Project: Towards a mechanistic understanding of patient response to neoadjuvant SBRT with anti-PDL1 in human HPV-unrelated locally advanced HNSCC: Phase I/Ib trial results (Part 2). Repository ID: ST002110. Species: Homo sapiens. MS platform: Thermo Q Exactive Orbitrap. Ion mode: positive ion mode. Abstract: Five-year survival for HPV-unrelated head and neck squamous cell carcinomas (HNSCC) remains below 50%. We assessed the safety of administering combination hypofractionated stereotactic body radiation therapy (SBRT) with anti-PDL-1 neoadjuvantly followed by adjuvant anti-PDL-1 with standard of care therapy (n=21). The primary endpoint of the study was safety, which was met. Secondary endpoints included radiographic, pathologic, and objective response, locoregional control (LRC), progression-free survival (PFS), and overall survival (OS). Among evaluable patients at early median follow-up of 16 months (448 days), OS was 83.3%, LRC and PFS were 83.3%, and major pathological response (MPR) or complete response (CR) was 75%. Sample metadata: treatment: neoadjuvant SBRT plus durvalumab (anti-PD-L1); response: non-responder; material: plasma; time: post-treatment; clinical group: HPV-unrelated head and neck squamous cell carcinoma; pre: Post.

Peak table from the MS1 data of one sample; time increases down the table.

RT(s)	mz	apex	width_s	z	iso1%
229	166.980	3.4e5	7	-	-
229	525.008	3.3e5	5	-	-
229	134.530	2.8e5	5	-	-
229	203.971	2.4e5	6	-	-
229	116.517	2.0e5	5	-	-
229	131.023	1.9e5	4	-	-
229	409.255	1.8e5	3	-	-
229	297.645	1.4e5	3	-	-
229	527.004	1.4e5	4	-	-
229	203.994	1.1e5	8	-	-
229	202.509	1.1e5	8	-	-
229	379.243	1.1e5	3	-	-
229	142.980	9.0e4	5	-	-
229	69.994	4.0e5	7	-	-
229	484.979	3.7e5	4	-	-
229	115.516	3.7e5	3	-	-
229	118.527	3.6e5	6	-	-
229	152.047	3.3e5	2	-	-
229	137.037	2.9e5	3	-	-
229	130.035	2.7e5	3	-	-
229	92.503	2.5e5	6	-	-
229	86.559	2.1e5	4	-	-
229	173.030	1.9e5	10	-	-
229	151.950	1.7e5	15	-	-
229	483.981	1.7e5	6	-	-
229	311.661	1.5e5	5	-	-
229	302.019	1.4e5	8	-	-
229	133.930	1.4e5	8	-	-
229	184.010	1.3e5	7	-	-
229	125.956	1.2e5	5	-	-
229	176.991	1.1e5	2	-	-
229	519.957	1.0e5	4	-	-
229	239.117	9.9e4	4	-	-
229	315.852	8.9e4	3	-	-
230	121.023	3.1e5	4	-	-
230	70.991	1.7e5	6	-	-
230	92.037	8.2e4	3	-	-
230	70.492	3.3e5	2	-	-
231	159.986	1.9e5	7	-	-
231	419.755	1.4e5	3	-	-
231	193.999	1.3e5	18	-	-
231	325.881	1.2e5	3	-	-
231	526.008	1.0e5	4	-	-
231	369.351	1.0e5	6	-	-
231	188.978	3.7e5	17	-	-
231	145.980	3.0e5	9	-	-
231	184.018	2.3e5	9	-	-
231	489.958	1.8e5	5	-	-
231	134.928	1.5e5	6	-	-
231	342.014	1.3e5	2	-	-
231	305.017	1.1e5	5	-	-
232	349.007	4.2e5	9	-	-
232	81.045	2.8e5	16	-	-
232	344.014	2.4e5	8	-	-
232	166.999	2.0e5	6	-	-
232	324.882	1.9e5	4	-	-
232	132.056	1.8e5	6	-	-
232	333.914	1.6e5	6	-	-
232	224.992	1.2e5	2	-	-
232	367.991	1.2e5	4	-	-
232	346.850	9.6e4	3	-	-
232	139.924	8.7e4	3	-	-
232	314.853	8.0e4	2	-	-
232	92.006	8.4e4	3	-	-
232	70.492	4.4e5	3	-	-
232	284.910	3.9e5	11	-	-
232	79.498	3.4e5	9	-	-
232	113.518	3.2e5	13	-	-
232	334.911	2.1e5	6	-	-
232	153.948	1.2e5	9	-	-
232	113.020	1.1e5	3	-	-
232	244.997	1.0e5	5	-	-
232	87.509	9.7e4	3	-	-
232	137.964	9.7e4	13	-	-
232	488.961	8.6e4	2	-	-
232	327.933	8.4e4	3	-	-
232	89.002	8.3e4	5	-	-
232	88.503	8.1e4	2	-	-
232	329.030	8.1e4	4	-	-
232	187.981	7.7e4	4	-	-
232	124.041	6.4e4	3	-	-
233	133.033	3.0e5	5	-	-
233	118.028	2.5e5	11	-	-
233	108.518	1.3e5	2	-	-
233	88.112	1.1e5	16	-	-
233	162.993	8.4e4	3	-	-
233	187.096	5.9e4	4	-	-
233	117.028	4.3e5	3	-	-
233	72.937	2.1e5	5	-	-
233	325.937	1.9e5	9	-	-
233	112.522	1.6e5	10	-	-
233	194.096	1.6e5	5	-	-
233	108.523	1.1e5	12	-	-
233	193.006	6.0e4	3	-	-
233	176.991	8.6e4	1	-	-
233	113.515	5.9e4	3	-	-
233	344.852	1.0e5	3	-	-
234	202.973	2.4e5	8	-	-
234	187.984	9.9e4	3	-	-
234	113.071	6.9e4	8	-	-
234	96.961	2.6e5	4	-	-
234	286.906	1.5e5	6	-	-
234	244.000	1.4e5	8	-	-
234	281.913	7.0e4	4	-	-
235	73.532	1.0e5	13	-	-
235	177.087	9.2e4	8	-	-
235	103.050	8.6e4	4	-	-
235	343.852	8.3e4	3	-	-
235	123.532	7.8e4	2	-	-
235	161.995	7.6e4	5	-	-
235	280.915	2.9e5	7	-	-
235	241.001	2.8e5	5	-	-
235	202.010	1.6e5	2	-	-
235	151.005	1.2e5	3	-	-
235	341.854	1.1e5	5	-	-
235	123.955	6.3e4	2	-	-
235	241.883	2.5e5	5	-	-
235	119.523	2.3e5	8	-	-
235	117.024	1.5e5	6	-	-
235	275.937	8.5e4	3	-	-
235	298.829	8.4e4	5	-	-
236	114.518	1.4e5	5	-	-
236	254.915	1.3e5	8	-	-
236	117.529	1.1e5	7	-	-
236	338.906	9.2e4	3	-	-
236	482.984	7.7e4	2	-	-
236	303.883	7.5e4	6	-	-
236	114.967	4.1e5	11	-	-
236	171.959	4.0e5	19	-	-
236	173.956	3.9e5	12	-	-
236	197.037	2.5e5	7	-	-
236	159.986	1.5e5	3	-	-
236	310.162	1.1e5	3	-	-
236	175.511	9.8e4	1	-	-
236	67.996	9.7e4	9	-	-
236	92.037	8.2e4	3	-	-
237	321.884	4.5e5	6	-	-
237	486.960	4.5e5	10	1	24
237	119.025	3.2e5	13	-	-
237	133.927	3.2e5	10	-	-
237	142.991	2.8e5	12	-	-
237	145.985	2.3e5	12	-	-
237	105.520	1.9e5	8	-	-
237	323.882	1.8e5	5	-	-
237	277.859	1.4e5	5	-	-
237	142.959	1.2e5	10	-	-
237	313.853	1.2e5	13	-	-
237	442.970	9.8e4	12	-	-
237	173.953	7.5e4	6	-	-
237	195.020	4.1e5	18	-	-
237	137.998	3.8e5	8	-	-
237	99.010	3.5e5	9	-	-
237	135.992	3.4e5	13	-	-
237	222.016	3.2e5	10	-	-
237	311.855	2.4e5	10	-	-
237	169.006	1.8e5	9	-	-
237	312.853	1.7e5	6	-	-
237	316.891	1.7e5	5	-	-
237	327.918	1.5e5	10	-	-
237	92.006	1.4e5	5	-	-
237	287.979	1.4e5	14	-	-
237	339.855	1.2e5	6	-	-
237	178.026	1.2e5	7	-	-
237	165.994	1.1e5	11	-	-
237	490.997	1.1e5	3	-	-
237	129.952	9.9e4	17	-	-
237	114.961	9.7e4	9	-	-
237	285.893	8.8e4	6	-	-
237	526.007	8.6e4	4	-	-
237	227.015	8.0e4	8	-	-
237	330.876	7.7e4	3	-	-
237	69.494	7.4e4	5	-	-
237	142.981	6.3e4	3	-	-
237	369.351	6.2e4	2	-	-
237	336.909	1.5e5	5	-	-
237	112.522	1.1e5	9	-	-
238	72.937	3.7e5	5	-	-
238	481.981	3.5e5	13	-	-
238	175.492	2.8e5	6	-	-
238	129.959	2.5e5	9	-	-
238	87.004	2.3e5	4	-	-
238	290.886	2.1e5	7	-	-
238	247.943	2.0e5	13	-	-
238	201.991	1.9e5	14	-	-
238	169.002	1.6e5	20	-	-
238	176.013	1.3e5	4	-	-
238	112.955	1.2e5	11	-	-
238	119.957	1.1e5	15	-	-
238	183.982	1.1e5	4	-	-
238	238.462	9.6e4	2	-	-
238	258.886	7.3e4	4	-	-
238	119.090	6.9e4	2	-	-
238	320.884	3.7e5	9	-	-
238	139.963	3.3e5	10	-	-
238	147.970	2.8e5	11	-	-
238	326.920	2.3e5	7	-	-
238	313.928	1.6e5	4	-	-
238	127.972	1.4e5	11	-	-
238	150.988	1.1e5	10	-	-
238	95.973	9.5e4	9	-	-
238	129.934	6.4e4	2	-	-
238	133.033	2.5e5	2	-	-
238	120.015	9.4e4	5	-	-
238	77.001	9.1e4	6	-	-
238	203.994	6.0e4	3	-	-
238	218.983	6.0e4	2	-	-
239	193.006	8.7e4	6	-	-
239	197.013	8.0e4	11	-	-
239	129.524	7.5e4	2	-	-
239	114.964	4.0e5	11	-	-
239	153.011	2.5e5	12	-	-
239	166.004	2.4e5	14	-	-
239	107.517	1.6e5	7	-	-
239	96.515	1.4e5	6	-	-
239	115.979	1.3e5	7	-	-
239	122.964	1.0e5	2	-	-
239	231.993	7.8e4	6	-	-
239	197.001	1.9e5	11	-	-
239	193.989	1.5e5	16	-	-
239	89.002	1.2e5	5	-	-
239	125.956	1.0e5	1	-	-
239	100.932	9.9e4	9	-	-
239	228.013	9.0e4	7	-	-
239	115.527	9.0e4	3	-	-
239	200.032	6.0e4	3	-	-
239	189.980	5.6e4	2	-	-
240	96.961	4.1e5	6	-	-
240	125.529	3.9e5	15	-	-
240	90.005	2.2e5	4	-	-
240	89.011	1.2e5	10	-	-
240	131.926	5.5e4	2	-	-
240	87.509	7.0e4	4	-	-
240	105.954	6.3e4	3	-	-
240	322.883	1.6e5	8	-	-
240	122.964	1.3e5	3	-	-
240	109.989	1.1e5	3	-	-
240	70.991	9.0e4	9	-	-
240	339.855	6.9e4	2	-	-
241	159.989	1.8e5	9	-	-
241	141.951	1.1e5	16	-	-
241	166.476	8.4e4	8	-	-
241	94.547	7.6e4	3	-	-
241	123.532	6.1e4	4	-	-
241	108.015	6.1e4	7	-	-
241	294.862	4.4e5	7	-	-
241	330.915	4.3e5	10	-	-
241	96.961	4.2e5	3	-	-
241	127.967	3.9e5	18	-	-
241	212.986	3.7e5	17	-	-
241	304.891	3.7e5	14	-	-
241	183.985	3.5e5	10	-	-
241	299.912	2.9e5	12	-	-
241	137.037	2.7e5	2	-	-
241	310.854	2.6e5	4	-	-
241	168.484	2.6e5	2	-	-
241	138.991	2.4e5	3	-	-
241	196.993	2.4e5	10	-	-
241	125.972	2.3e5	17	-	-
241	234.956	2.2e5	15	-	-
241	140.962	1.9e5	11	-	-
241	289.889	1.5e5	5	-	-
241	109.989	1.4e5	5	-	-
241	98.016	1.4e5	5	-	-
241	212.011	1.2e5	11	-	-
241	172.990	1.2e5	2	-	-
241	306.891	1.1e5	18	-	-
241	187.959	9.4e4	2	-	-
241	325.860	9.3e4	2	-	-
241	153.138	9.2e4	5	-	-
241	122.096	8.8e4	9	-	-
241	235.973	8.8e4	9	-	-
241	195.087	8.7e4	11	-	-
241	83.930	8.2e4	5	-	-
241	168.994	7.4e4	7	-	-
241	490.997	7.2e4	5	-	-
241	272.901	5.3e4	3	-	-
242	131.035	4.5e5	2	-	-
242	161.494	2.8e5	9	-	-
242	133.033	2.5e5	6	-	-
242	81.520	2.4e5	9	-	-
242	129.536	2.1e5	2	-	-
242	188.512	1.6e5	4	-	-
242	113.007	1.6e5	4	-	-
242	295.896	1.4e5	11	-	-
242	296.860	1.3e5	14	-	-
242	130.035	1.3e5	5	-	-
242	103.955	1.3e5	16	-	-
242	229.011	8.8e4	9	-	-
242	184.933	8.3e4	3	-	-
242	280.162	7.8e4	3	-	-
242	230.005	7.5e4	8	-	-
242	85.067	6.0e4	5	-	-
242	121.971	5.8e4	3	-	-
242	117.028	4.4e5	3	-	-
242	267.901	1.4e5	6	-	-
242	170.985	1.3e5	5	-	-
242	134.530	1.2e5	4	-	-
242	275.938	8.1e4	6	-	-
242	67.996	7.2e4	2	-	-
242	189.980	7.2e4	8	-	-
242	195.024	5.3e4	3	-	-
243	197.992	3.1e5	15	-	-
243	193.504	2.9e5	6	-	-
243	72.937	2.8e5	1	-	-
243	125.964	2.3e5	14	-	-
243	190.967	1.3e5	2	-	-
243	202.509	1.3e5	8	-	-
243	191.956	1.0e5	14	-	-
243	184.485	9.4e4	10	-	-
243	235.180	9.1e4	10	-	-
243	153.948	9.1e4	10	-	-
243	258.886	8.5e4	7	-	-
243	252.936	7.7e4	8	-	-
243	126.955	2.9e5	19	-	-
243	169.997	2.3e5	16	-	-
243	200.991	1.9e5	16	-	-
243	217.998	1.2e5	15	-	-
243	151.996	1.2e5	19	-	-
243	236.938	1.1e5	16	-	-
243	238.462	8.8e4	7	-	-
243	251.928	8.6e4	10	-	-
243	149.966	7.8e4	4	-	-
243	164.001	6.7e4	17	-	-
243	117.934	5.5e4	2	-	-
243	138.480	2.4e5	7	-	-
243	175.511	1.2e5	7	-	-
243	184.961	9.3e4	13	-	-
243	105.016	9.2e4	7	-	-
244	155.974	1.6e5	20	-	-
244	224.076	3.3e5	11	-	-
244	332.910	1.3e5	4	-	-
244	297.861	9.1e4	13	-	-
244	170.469	6.4e4	3	-	-
244	124.041	5.5e4	7	-	-
244	170.981	8.1e4	7	-	-
244	94.547	6.0e4	2	-	-
244	92.006	5.3e4	3	-	-
244	142.123	4.9e4	17	-	-
244	159.993	4.2e4	4	-	-
245	159.963	9.5e4	10	-	-
245	129.954	9.2e4	15	-	-
245	241.998	7.3e4	9	-	-
245	181.993	7.0e4	3	-	-
245	228.986	6.9e4	8	-	-
245	159.006	6.7e4	7	-	-
245	307.889	1.3e5	13	-	-
245	187.959	6.8e4	2	-	-
245	285.867	6.2e4	5	-	-
245	203.971	4.6e4	4	-	-
246	73.532	6.7e4	5	-	-
246	211.004	4.6e4	3	-	-
246	326.937	1.2e5	26	-	-
246	121.023	5.7e4	2	-	-
246	101.012	5.6e4	7	-	-
247	88.509	4.2e5	4	-	-
247	156.966	2.1e5	17	-	-
247	140.011	6.5e4	11	-	-
247	172.990	6.0e4	3	-	-
247	187.984	5.8e4	16	-	-
247	189.997	1.5e5	15	-	-
247	217.954	1.4e5	14	-	-
247	305.017	5.8e4	20	-	-
247	243.038	5.5e4	6	-	-
247	308.887	5.3e4	4	-	-
248	163.998	1.5e5	13	-	-
248	180.964	7.9e4	10	-	-
248	244.997	5.6e4	6	-	-
248	310.022	4.7e4	19	-	-
248	284.834	4.2e4	2	-	-
248	185.115	1.6e5	15	-	-
248	164.995	1.1e5	16	-	-
248	159.965	9.6e4	9	-	-
248	94.547	5.3e4	5	-	-
248	187.959	5.3e4	2	-	-
248	136.022	4.9e4	10	-	-
248	276.896	1.5e5	15	-	-
248	205.045	1.3e5	13	-	-
248	303.883	9.8e4	13	-	-
248	312.854	6.1e4	6	-	-
248	324.217	5.0e4	2	-	-
248	127.073	4.3e4	3	-	-
249	189.959	2.8e5	15	-	-
249	162.002	1.7e5	16	-	-
249	342.015	4.8e4	21	-	-
249	275.888	3.5e4	2	-	-
249	161.003	1.8e5	16	-	-
249	141.989	1.5e5	10	-	-
249	98.984	1.4e5	30	-	-
249	192.990	1.1e5	16	-	-
249	204.967	8.6e4	18	-	-
249	356.009	7.0e4	25	-	-
249	247.467	4.7e4	4	-	-
249	81.053	4.4e4	4	-	-
249	210.024	3.9e5	16	-	-
249	84.057	2.8e5	6	-	-
249	204.025	1.9e5	9	-	-
249	188.998	1.7e5	15	-	-
249	354.012	1.6e5	32	-	-
249	214.003	1.3e5	17	-	-
249	138.991	1.3e5	5	-	-
